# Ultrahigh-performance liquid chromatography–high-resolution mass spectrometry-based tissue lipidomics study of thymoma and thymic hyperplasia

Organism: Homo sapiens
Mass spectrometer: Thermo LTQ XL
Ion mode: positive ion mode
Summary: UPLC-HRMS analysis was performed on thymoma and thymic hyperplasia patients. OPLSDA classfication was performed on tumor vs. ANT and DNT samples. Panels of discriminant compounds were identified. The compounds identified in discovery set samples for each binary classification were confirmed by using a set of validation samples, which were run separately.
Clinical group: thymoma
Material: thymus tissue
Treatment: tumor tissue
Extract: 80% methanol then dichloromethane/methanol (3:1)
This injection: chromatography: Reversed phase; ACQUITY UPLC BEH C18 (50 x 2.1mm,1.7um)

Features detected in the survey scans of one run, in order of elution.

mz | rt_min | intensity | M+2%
718.537 | 7.37 | 1.7e4 | -
784.471 | 7.39 | 5.1e4 | -
760.607 | 7.39 | 2.4e4 | -
784.822 | 7.39 | 2.4e4 | -
736.584 | 7.39 | 2.1e4 | -
808.606 | 7.39 | 1.6e4 | -
784.951 | 7.39 | 1.6e4 | -
806.564 | 7.40 | 6.5e4 | -
682.559 | 7.40 | 2.2e4 | -
792.603 | 7.42 | 3.3e4 | -
784.757 | 7.42 | 3.1e4 | -
786.626 | 7.43 | 3.1e4 | -
706.611 | 7.43 | 2.5e4 | -
705.556 | 7.43 | 2.4e4 | -
742.573 | 7.43 | 1.6e4 | -
758.527 | 7.45 | 4.1e4 | -
758.497 | 7.45 | 3.6e4 | -
781.555 | 7.48 | 3.8e4 | -
758.510 | 7.48 | 3.4e4 | -
632.523 | 7.48 | 1.5e4 | -
810.532 | 7.49 | 3.9e4 | -
810.670 | 7.49 | 3.2e4 | -
705.562 | 7.49 | 3.1e4 | -
705.625 | 7.49 | 2.4e4 | -
766.474 | 7.49 | 2.0e4 | -
767.510 | 7.49 | 1.6e4 | -
810.630 | 7.50 | 8.5e4 | -
705.616 | 7.50 | 3.9e4 | -
796.582 | 7.52 | 1.5e5 | -
888.565 | 7.52 | 3.5e4 | -
100.734 | 7.52 | 3.2e4 | -
810.690 | 7.52 | 2.9e4 | -
104.070 | 7.52 | 2.9e4 | -
810.497 | 7.52 | 2.6e4 | -
767.594 | 7.52 | 1.6e4 | -
904.701 | 7.52 | 1.6e4 | -
932.618 | 7.53 | 4.1e4 | 28
196.743 | 7.53 | 3.7e4 | -
904.549 | 7.53 | 3.6e4 | -
811.645 | 7.53 | 3.1e4 | -
